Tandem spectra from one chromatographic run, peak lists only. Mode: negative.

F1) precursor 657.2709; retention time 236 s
| m/z | rel. int. |
|---|---|
| 651.3447 | 100 |
| 599.3135 | 76 |
| 597.3063 | 19 |
| 652.3671 | 19 |
| 153.0016 | 13 |
| 315.0500 | 13 |
| 600.3322 | 13 |
| 657.2680 | 13 |
| 241.0071 | 6 |
| 471.2763 | 6 |
| 597.3338 | 6 |
| 651.2693 | 6 |
| 652.2056 | 6 |
| 652.2990 | 6 |
| 652.3348 | 6 |

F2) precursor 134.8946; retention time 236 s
| m/z | rel. int. |
|---|---|
| 99.9264 | 100 |
| 134.8960 | 22 |

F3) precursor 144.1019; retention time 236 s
| m/z | rel. int. |
|---|---|
| 99.9236 | 100 |
| 134.8911 | 100 |

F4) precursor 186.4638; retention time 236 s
| m/z | rel. int. |
|---|---|
| 115.0185 | 100 |
| 42.9993 | 23 |
| 114.0261 | 9 |
| 71.0142 | 6 |

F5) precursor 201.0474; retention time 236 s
| m/z | rel. int. |
|---|---|
| 115.0216 | 100 |
| 89.0226 | 47 |
| 187.0392 | 25 |
| 43.0003 | 9 |
| 43.0168 | 7 |
| 59.0162 | 5 |
| 114.0246 | 5 |
| 163.8414 | 4 |
| 45.0003 | 3 |
| 164.8394 | 3 |

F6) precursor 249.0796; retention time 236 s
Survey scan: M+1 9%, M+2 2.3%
| m/z | rel. int. |
|---|---|
| 115.0201 | 100 |
| 89.0252 | 38 |
| 249.0793 | 21 |
| 159.0407 | 8 |
| 42.9984 | 6 |
| 177.0565 | 4 |

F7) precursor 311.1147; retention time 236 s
| m/z | rel. int. |
|---|---|
| 115.0201 | 100 |
| 89.0239 | 51 |
| 311.1143 | 43 |
| 159.0478 | 38 |
| 177.0527 | 34 |
| 249.0704 | 22 |
| 111.0168 | 13 |
| 43.0012 | 9 |
| 61.9899 | 9 |
| 129.0385 | 9 |
| 72.0099 | 4 |
| 85.0339 | 4 |
| 97.0261 | 4 |
| 151.0560 | 4 |
| 161.0477 | 4 |
| 171.0357 | 4 |
| 180.0399 | 4 |
| 250.0938 | 4 |

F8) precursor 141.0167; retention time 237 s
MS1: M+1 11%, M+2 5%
| m/z | rel. int. |
|---|---|
| 59.0140 | 100 |
| 58.8360 | 2 |
| 80.9154 | 2 |

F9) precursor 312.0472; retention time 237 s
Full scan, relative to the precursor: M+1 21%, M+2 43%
| m/z | rel. int. |
|---|---|
| 180.0492 | 100 |
| 137.0489 | 50 |
| 165.0396 | 50 |
| 61.9855 | 25 |
| 98.0224 | 25 |
| 111.0286 | 25 |
| 148.0403 | 25 |
| 159.0389 | 25 |
| 160.0506 | 25 |
| 161.0690 | 25 |
| 210.1009 | 25 |
| 211.0797 | 25 |

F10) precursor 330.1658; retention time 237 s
| m/z | rel. int. |
|---|---|
| 200.1401 | 100 |
| 300.1609 | 100 |
| 130.0844 | 67 |
| 58.0262 | 33 |
| 61.9899 | 33 |
| 87.0555 | 33 |
| 95.9756 | 33 |
| 96.0073 | 33 |
| 114.0261 | 33 |
| 115.0215 | 33 |
| 180.0568 | 33 |
| 183.1128 | 33 |
| 214.1550 | 33 |
| 257.9135 | 33 |
| 258.9210 | 33 |

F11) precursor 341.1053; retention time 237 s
| m/z | rel. int. |
|---|---|
| 341.1067 | 100 |
| 130.0876 | 40 |
| 163.0420 | 40 |
| 181.0499 | 40 |
| 59.0129 | 20 |
| 92.9264 | 20 |
| 101.0009 | 20 |
| 143.0481 | 20 |
| 143.1171 | 20 |
| 155.0471 | 20 |
| 157.1344 | 20 |
| 207.0428 | 20 |
| 322.9779 | 20 |

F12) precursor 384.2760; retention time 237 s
| m/z | rel. int. |
|---|---|
| 255.2374 | 100 |
| 84.0430 | 25 |
| 102.0543 | 25 |
| 128.0284 | 25 |
| 181.0480 | 25 |
| 196.0680 | 25 |
| 296.2857 | 25 |
| 299.2049 | 25 |
| 340.2975 | 25 |
| 341.1015 | 25 |

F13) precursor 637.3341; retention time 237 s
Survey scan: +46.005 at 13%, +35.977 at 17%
| m/z | rel. int. |
|---|---|
| 637.3272 | 100 |
| 595.2679 | 14 |
| 152.9911 | 5 |
| 241.0092 | 5 |
| 268.7968 | 5 |
| 279.2259 | 5 |
| 315.0374 | 5 |
| 321.2831 | 5 |
| 423.2650 | 5 |
| 457.2676 | 5 |

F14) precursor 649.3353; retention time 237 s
| m/z | rel. int. |
|---|---|
| 333.2733 | 100 |
| 637.3166 | 100 |
| 637.3485 | 100 |
| 152.9928 | 60 |
| 333.2835 | 60 |
| 241.0114 | 40 |
| 315.0548 | 40 |
| 637.3024 | 40 |
| 321.2680 | 20 |
| 469.2620 | 20 |
| 547.2925 | 20 |
| 595.2714 | 20 |
| 638.3422 | 20 |

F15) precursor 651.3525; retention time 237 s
| m/z | rel. int. |
|---|---|
| 649.3377 | 100 |
| 152.9946 | 24 |
| 153.0015 | 24 |
| 241.0114 | 24 |
| 315.0474 | 24 |
| 335.3106 | 24 |
| 471.2791 | 24 |
| 333.2835 | 12 |
| 541.2249 | 12 |
| 585.2859 | 12 |
| 585.3233 | 12 |
| 637.3521 | 12 |

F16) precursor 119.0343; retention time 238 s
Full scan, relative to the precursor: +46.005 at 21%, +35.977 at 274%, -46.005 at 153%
| m/z | rel. int. |
|---|---|
| 59.0140 | 100 |

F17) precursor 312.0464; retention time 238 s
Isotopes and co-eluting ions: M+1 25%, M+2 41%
| m/z | rel. int. |
|---|---|
| 180.0492 | 100 |
| 137.0456 | 60 |
| 111.0257 | 40 |
| 111.0316 | 40 |
| 119.9498 | 40 |
| 254.0893 | 40 |
| 61.9822 | 20 |
| 61.9932 | 20 |
| 98.0210 | 20 |
| 106.0386 | 20 |
| 111.0168 | 20 |
| 149.0421 | 20 |
| 165.0414 | 20 |
| 166.0792 | 20 |
| 210.0948 | 20 |

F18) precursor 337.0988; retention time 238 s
| m/z | rel. int. |
|---|---|
| 180.0530 | 100 |
| 59.0151 | 50 |
| 97.0247 | 50 |
| 160.8444 | 50 |
| 164.9476 | 50 |
| 177.0545 | 50 |
| 219.0582 | 50 |
| 259.0159 | 50 |
| 301.1989 | 50 |

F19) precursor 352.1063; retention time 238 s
| m/z | rel. int. |
|---|---|
| 309.0999 | 100 |
| 115.0200 | 11 |
| 193.0751 | 11 |
| 352.1013 | 11 |
| 218.0217 | 7 |
| 85.0326 | 4 |
| 89.0212 | 4 |
| 148.9855 | 4 |
| 180.0549 | 4 |
| 193.0575 | 4 |
| 209.0655 | 4 |
| 219.0021 | 4 |
| 284.0956 | 4 |
| 309.0777 | 4 |
| 310.0641 | 4 |

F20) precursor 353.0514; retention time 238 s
| m/z | rel. int. |
|---|---|
| 115.0200 | 100 |
| 219.0166 | 100 |
| 89.0199 | 67 |
| 309.0975 | 67 |
| 310.0963 | 67 |
| 310.1087 | 67 |
| 74.0258 | 33 |
| 264.0378 | 33 |
| 309.0777 | 33 |

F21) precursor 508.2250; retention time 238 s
| m/z | rel. int. |
|---|---|
| 421.2380 | 100 |
| 508.2304 | 100 |
| 152.9911 | 67 |
| 164.0663 | 67 |
| 204.0793 | 67 |
| 310.1062 | 67 |
| 78.9593 | 33 |
| 421.2178 | 33 |
| 428.0599 | 33 |

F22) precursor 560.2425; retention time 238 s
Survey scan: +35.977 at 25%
| m/z | rel. int. |
|---|---|
| 560.2377 | 100 |
| 152.9981 | 40 |
| 508.2083 | 40 |
| 421.2236 | 20 |
| 508.2304 | 20 |

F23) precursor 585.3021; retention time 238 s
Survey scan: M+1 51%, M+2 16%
| m/z | rel. int. |
|---|---|
| 585.2961 | 100 |
| 315.0474 | 67 |
| 152.9928 | 33 |
| 508.2241 | 33 |
| 519.2307 | 33 |
| 549.2107 | 33 |
| 560.2244 | 33 |

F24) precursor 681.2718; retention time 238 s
| m/z | rel. int. |
|---|---|
| 623.3257 | 100 |
| 681.2767 | 75 |
| 621.3031 | 56 |
| 585.3097 | 38 |
| 241.0114 | 19 |
| 546.2642 | 19 |
| 621.2821 | 19 |
| 621.3312 | 19 |
| 623.0942 | 19 |
| 624.3048 | 19 |

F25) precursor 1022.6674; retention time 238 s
| m/z | rel. int. |
|---|---|
| 1022.6540 | 100 |
| 623.3221 | 47 |
| 623.3362 | 23 |
| 307.2598 | 12 |
| 585.2859 | 12 |
| 621.2716 | 12 |
| 623.2871 | 12 |
| 681.2327 | 12 |
| 681.2804 | 12 |

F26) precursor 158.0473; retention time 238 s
| m/z | rel. int. |
|---|---|
| 61.9944 | 100 |
| 60.0200 | 50 |
| 74.0223 | 50 |

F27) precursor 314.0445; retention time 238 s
| m/z | rel. int. |
|---|---|
| 111.0302 | 100 |
| 180.0494 | 100 |
| 115.0186 | 67 |
| 166.0721 | 67 |
| 295.9692 | 67 |
| 41.9982 | 33 |
| 114.0322 | 33 |
| 137.0375 | 33 |
| 149.0457 | 33 |

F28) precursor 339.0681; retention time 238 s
| m/z | rel. int. |
|---|---|
| 111.0302 | 100 |
| 180.0513 | 100 |
| 59.0108 | 67 |
| 61.9888 | 67 |
| 137.0523 | 67 |
| 162.8394 | 67 |
| 94.9214 | 33 |
| 160.8374 | 33 |
| 165.0397 | 33 |
| 177.0584 | 33 |
| 227.0727 | 33 |
| 249.0860 | 33 |
| 321.0064 | 33 |

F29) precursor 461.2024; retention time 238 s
| m/z | rel. int. |
|---|---|
| 180.0494 | 100 |
| 119.0452 | 50 |
| 258.1056 | 50 |
| 258.1191 | 50 |
| 386.1650 | 50 |

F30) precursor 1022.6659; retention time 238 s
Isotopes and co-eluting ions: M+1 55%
| m/z | rel. int. |
|---|---|
| 1022.6728 | 100 |
| 647.3168 | 28 |
| 331.2578 | 14 |
| 637.3419 | 14 |
| 648.3253 | 7 |
| 949.0336 | 7 |
| 1004.7198 | 7 |

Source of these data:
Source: Homo sapiens
Mass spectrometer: ABI Sciex 6600 TripleTOF
Study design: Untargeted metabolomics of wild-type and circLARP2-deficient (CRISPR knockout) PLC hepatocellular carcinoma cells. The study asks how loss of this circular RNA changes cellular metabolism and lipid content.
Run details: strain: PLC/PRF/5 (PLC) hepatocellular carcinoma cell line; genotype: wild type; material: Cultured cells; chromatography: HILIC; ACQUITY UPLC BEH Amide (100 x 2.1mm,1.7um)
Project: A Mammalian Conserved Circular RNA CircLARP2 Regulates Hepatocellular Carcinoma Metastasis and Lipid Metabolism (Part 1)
